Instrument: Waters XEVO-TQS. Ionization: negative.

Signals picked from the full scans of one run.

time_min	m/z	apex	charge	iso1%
0.22	207.936	4.4e6	-	-
0.22	336.740	3.5e6	-	-
0.31	267.154	2.5e6	-	-
0.35	127.717	3.2e6	-	-
0.35	253.005	2.5e6	-	-
0.40	180.023	2.4e6	-	-
0.44	256.590	3.5e6	-	-
0.44	313.118	2.7e6	-	-
0.44	337.444	2.7e6	-	-
0.44	180.151	2.4e6	-	-
0.53	299.162	3.2e6	-	-
0.53	201.086	2.6e6	-	-
0.57	268.818	2.9e6	-	-
0.57	200.894	2.7e6	-	-
0.62	158.832	3.9e6	-	-
0.62	339.877	3.3e6	-	-
0.62	201.150	2.9e6	-	-
0.62	158.639	2.9e6	-	-
0.66	254.542	4.7e6	-	-
0.66	268.946	3.4e6	-	-
0.66	338.468	3.3e6	-	-
0.66	158.703	3.3e6	-	-
0.66	298.714	2.8e6	-	-
0.70	62.219	3.9e6	-	-
0.70	364.779	3.5e6	-	-
0.70	479.235	3.3e6	-	-
0.70	159.024	3.2e6	-	-
0.70	479.491	3.1e6	-	-
0.70	364.651	2.6e6	-	-
0.70	158.447	2.2e6	-	-
0.75	479.427	3.3e6	-	-
0.75	364.715	3.0e6	-	-
0.75	217.411	3.0e6	-	-
0.75	280.853	2.3e6	-	-
0.79	478.723	4.3e6	-	-
0.79	158.575	3.1e6	-	-
0.84	159.088	3.1e6	-	-
0.84	326.433	3.0e6	-	-
0.84	281.173	2.8e6	-	-
0.84	159.152	2.5e6	-	-
0.84	281.237	2.2e6	-	-
0.88	61.579	4.3e6	-	-
0.88	365.355	4.1e6	-	-
0.88	158.896	3.5e6	-	-
0.88	420.727	2.3e6	-	-
0.92	151.405	3.3e6	-	-
0.92	225.989	2.2e6	-	-
0.97	158.960	4.2e6	-	-
1.01	127.717	3.8e6	-	-
1.01	158.768	3.6e6	-	-
1.01	479.107	3.0e6	-	-
1.01	340.069	2.9e6	-	-
1.01	339.749	2.4e6	-	-
1.01	479.043	2.3e6	-	-
1.01	337.508	2.3e6	-	-
1.05	223.749	4.1e6	-	-
1.05	266.961	3.0e6	-	-
1.05	179.959	3.0e6	-	-
1.05	221.892	2.6e6	-	-
1.10	61.515	3.9e6	-	-
1.10	326.882	2.4e6	-	-
1.10	340.453	2.2e6	-	-
1.14	147.244	3.4e6	-	-
1.14	221.700	2.7e6	-	-
1.14	207.936	2.7e6	-	-
1.14	297.626	2.7e6	-	-
1.19	207.744	3.5e6	-	-
1.19	223.429	2.7e6	-	-
1.19	280.917	2.4e6	-	-
1.23	200.829	2.6e6	-	-
1.23	207.808	2.5e6	-	-
1.27	336.740	2.8e6	-	-
1.27	281.109	2.6e6	-	-
1.32	146.795	8.4e6	-	-
1.32	128.037	3.4e6	-	-
1.32	339.877	3.0e6	-	-
1.36	365.483	2.9e6	-	-
1.41	146.859	5.9e6	-	-
1.41	146.667	5.2e6	-	-
1.41	147.051	5.0e6	-	-
1.41	146.475	3.4e6	-	-
1.41	62.283	3.1e6	-	-
1.41	327.074	2.9e6	-	-
1.45	339.749	3.3e6	-	-
1.45	268.882	2.6e6	-	-
1.49	224.005	4.4e6	-	-
1.49	312.542	3.6e6	-	-
1.49	298.970	3.6e6	-	-
1.49	298.522	3.1e6	-	-
1.49	127.845	2.9e6	-	-
1.54	312.926	3.3e6	-	-
1.54	340.005	2.6e6	-	-
1.54	451.582	2.3e6	-	-
1.54	180.151	2.2e6	-	-
1.58	311.838	3.1e6	-	-
1.58	127.652	2.7e6	-	-
1.58	269.138	2.6e6	-	-
1.58	380.911	2.6e6	-	-
1.58	365.547	2.2e6	-	-
1.63	478.979	3.5e6	-	-
